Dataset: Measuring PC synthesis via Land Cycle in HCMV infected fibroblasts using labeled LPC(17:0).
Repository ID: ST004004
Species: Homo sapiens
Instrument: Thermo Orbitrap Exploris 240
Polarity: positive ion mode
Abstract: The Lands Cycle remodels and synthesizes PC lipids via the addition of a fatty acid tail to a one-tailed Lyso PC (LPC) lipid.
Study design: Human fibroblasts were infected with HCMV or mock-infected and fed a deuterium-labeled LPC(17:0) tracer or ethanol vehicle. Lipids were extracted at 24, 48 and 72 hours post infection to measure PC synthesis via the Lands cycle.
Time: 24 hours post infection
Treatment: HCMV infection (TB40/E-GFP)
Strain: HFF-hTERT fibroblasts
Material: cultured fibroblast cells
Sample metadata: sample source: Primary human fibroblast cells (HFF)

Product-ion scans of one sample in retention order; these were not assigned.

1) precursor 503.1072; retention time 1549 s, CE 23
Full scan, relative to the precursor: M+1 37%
strong (>30%): 202.0779 299.0617 415.0379
medium (5-30%): 67.0347 78.0829 127.9148 149.0450 160.1147 203.0803 281.0503 428.2464

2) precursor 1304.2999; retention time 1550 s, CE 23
strong (>30%): 202.0783
medium (5-30%): 306.3476 351.8622 535.2156

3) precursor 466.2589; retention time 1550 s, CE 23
strong (>30%): 202.0777
medium (5-30%): 68.9777 87.1178 183.8280 188.9464 274.3303 301.7408

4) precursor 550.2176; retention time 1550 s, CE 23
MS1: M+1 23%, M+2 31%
strong (>30%): 202.0783
medium (5-30%): 62.9485 103.8911 147.8197 164.0263 225.8934 276.9857

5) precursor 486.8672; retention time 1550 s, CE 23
strong (>30%): 202.0777
medium (5-30%): 63.3558 66.4833 75.4039 83.2536 125.5791 143.1468 153.4579 263.5065 284.4995

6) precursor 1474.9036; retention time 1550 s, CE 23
strong (>30%): 202.0779
medium (5-30%): 153.1941 220.2121 240.1141 355.9058 496.2894 868.1373 1277.0699

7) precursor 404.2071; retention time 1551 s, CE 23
strong (>30%): 202.0774
medium (5-30%): 100.4411 106.3306 108.6997 191.9823 192.7233 256.6669 331.2843

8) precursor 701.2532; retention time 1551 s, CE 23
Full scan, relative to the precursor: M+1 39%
strong (>30%): 202.0779
medium (5-30%): 77.0019 125.0762 172.9997 219.8048 229.0525 233.7845 312.9392

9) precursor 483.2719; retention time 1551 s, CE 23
strong (>30%): 202.0779
medium (5-30%): 102.0105 108.8488 221.2583 290.6796 311.9772 439.0369

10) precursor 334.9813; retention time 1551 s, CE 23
strong (>30%): 50.9054 202.0778 205.0237
medium (5-30%): 267.0542

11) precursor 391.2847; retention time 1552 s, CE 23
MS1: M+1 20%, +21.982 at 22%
strong (>30%): 59.9969 85.9050 175.0765 177.1705 202.0780 275.7739 336.1152

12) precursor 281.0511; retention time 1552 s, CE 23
strong (>30%): 202.0778 281.0512
medium (5-30%): 71.0635 130.1227 222.7812

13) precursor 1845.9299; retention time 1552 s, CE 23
strong (>30%): 202.0780 374.5573 411.4238 576.2673 1083.4398 1389.1503 1673.9757 1679.3372 1724.6420
medium (5-30%): 1141.4847

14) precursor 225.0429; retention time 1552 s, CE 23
strong (>30%): 202.0778 225.0433
medium (5-30%): 78.9469 79.8771 120.8793 121.0231 211.9904

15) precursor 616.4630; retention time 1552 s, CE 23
strong (>30%): 78.9452 88.9780 167.1009 202.0779 328.3535
medium (5-30%): 128.0685 135.9216 203.0821

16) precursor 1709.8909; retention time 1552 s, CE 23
strong (>30%): 202.0782
medium (5-30%): 157.8628 164.8106 428.3415 584.6128 804.8855 937.5067

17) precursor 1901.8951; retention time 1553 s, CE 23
strong (>30%): 202.0779
medium (5-30%): 203.0840 216.6423 331.3800 411.7969 575.9300 837.0874 1182.3739 1497.3110

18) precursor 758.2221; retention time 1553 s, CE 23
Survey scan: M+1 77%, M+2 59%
strong (>30%): 299.0616 359.0294 415.0369 429.0885 503.1071
medium (5-30%): 80.9480 149.0453 167.0557 202.0777 221.0850 225.0429 239.0949 281.0506 295.1046 355.0701 375.1902 758.2225
weak (<5%): 95.9446 412.1559 499.3707

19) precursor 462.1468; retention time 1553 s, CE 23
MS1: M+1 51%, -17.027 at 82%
strong (>30%): 202.0777
medium (5-30%): 53.4947 54.5713 59.7585 67.3999 67.6094 78.3701 78.4163 79.1581 87.5449 101.4175 117.6290 120.0616 199.5688 388.5509

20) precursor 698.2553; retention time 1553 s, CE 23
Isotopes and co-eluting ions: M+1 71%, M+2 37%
strong (>30%): 88.9780 202.0776 221.1946 239.0948 295.1030 336.0700 352.9560 369.1212 466.7866 631.9070
medium (5-30%): 301.1116

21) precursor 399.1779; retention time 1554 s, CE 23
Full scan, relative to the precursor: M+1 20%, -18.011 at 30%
strong (>30%): 399.1778
medium (5-30%): 202.0778
weak (<5%): 67.9403 325.8720

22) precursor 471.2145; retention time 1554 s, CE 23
strong (>30%): 202.0777 471.2152
medium (5-30%): 75.1095 197.0509 401.7587 402.2387

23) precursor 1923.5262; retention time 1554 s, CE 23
strong (>30%): 202.0780
medium (5-30%): 152.2215 204.9533 219.1533 235.1099 380.1005 425.9066 562.3335 1220.5956 1558.6591 1873.0668

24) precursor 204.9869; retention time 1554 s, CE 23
strong (>30%): 202.0776 204.9869
medium (5-30%): 79.0056 138.9454

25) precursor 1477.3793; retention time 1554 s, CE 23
strong (>30%): 202.0778 1183.6855
medium (5-30%): 221.0678 340.1782 561.5573 632.4418 715.6863 735.5150

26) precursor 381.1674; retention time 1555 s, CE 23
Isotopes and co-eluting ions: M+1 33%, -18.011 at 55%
strong (>30%): 202.0780 381.1671
medium (5-30%): 184.2187 277.3431 310.1985

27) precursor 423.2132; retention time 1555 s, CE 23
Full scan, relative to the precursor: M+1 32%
strong (>30%): 202.0778 423.2141
medium (5-30%): 53.0148 68.8856 97.1149 100.0051 284.8865 350.2220

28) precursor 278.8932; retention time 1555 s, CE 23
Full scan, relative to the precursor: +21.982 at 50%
strong (>30%): 202.0777
medium (5-30%): 79.8908 98.0270 107.1237 164.0232 181.7991

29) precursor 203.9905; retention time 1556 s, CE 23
strong (>30%): 202.0778 203.9907
medium (5-30%): 74.9547 87.9818 167.7923 168.1101 193.1957

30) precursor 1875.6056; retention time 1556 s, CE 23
strong (>30%): 202.0779
medium (5-30%): 194.4627 203.0846 283.0478 388.4794 692.5359 729.4096 968.1945

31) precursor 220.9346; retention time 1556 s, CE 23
strong (>30%): 90.9767 202.0775
medium (5-30%): 133.8813

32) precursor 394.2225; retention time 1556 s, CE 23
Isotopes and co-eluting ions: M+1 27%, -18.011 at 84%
strong (>30%): 202.0777 287.7354
medium (5-30%): 104.8527 116.1171

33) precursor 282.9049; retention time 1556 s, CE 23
strong (>30%): 128.2649 202.0780
medium (5-30%): 54.4867 57.2638 59.6706 71.2057 131.7653 143.2419 158.5213 165.2650 242.8629

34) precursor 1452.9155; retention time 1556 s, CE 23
strong (>30%): 202.0781 872.1723 1401.2853
medium (5-30%): 174.1599 177.9833 181.8421 203.0848 413.9874 678.7435 703.1481 939.6147 989.5062 1080.1121 1144.0090 1315.3049

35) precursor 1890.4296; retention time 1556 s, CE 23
strong (>30%): 202.0775
medium (5-30%): 182.0893 184.5480 198.0006 227.8753 243.5555 382.0263 602.7634 717.6559 833.3845 1137.8546 1694.9727

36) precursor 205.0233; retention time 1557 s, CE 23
strong (>30%): 202.0781 205.0232
medium (5-30%): 51.9591 108.0226 124.9605 132.1292 136.9831 176.9920

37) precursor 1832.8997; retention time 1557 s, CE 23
strong (>30%): 202.0781
medium (5-30%): 173.1483 234.6672 328.3288 417.4052 479.3362 793.6859

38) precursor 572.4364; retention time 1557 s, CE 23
strong (>30%): 202.0777
medium (5-30%): 118.0335 287.1615 332.0230 546.6284

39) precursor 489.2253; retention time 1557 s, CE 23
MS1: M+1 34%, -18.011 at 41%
strong (>30%): 202.0777 489.2255
medium (5-30%): 60.9749 73.0290 79.0084 158.0618 400.9860 418.9958

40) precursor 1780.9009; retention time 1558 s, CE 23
strong (>30%): 202.0782
medium (5-30%): 188.9034 205.9398 519.4753 712.8152 974.8318
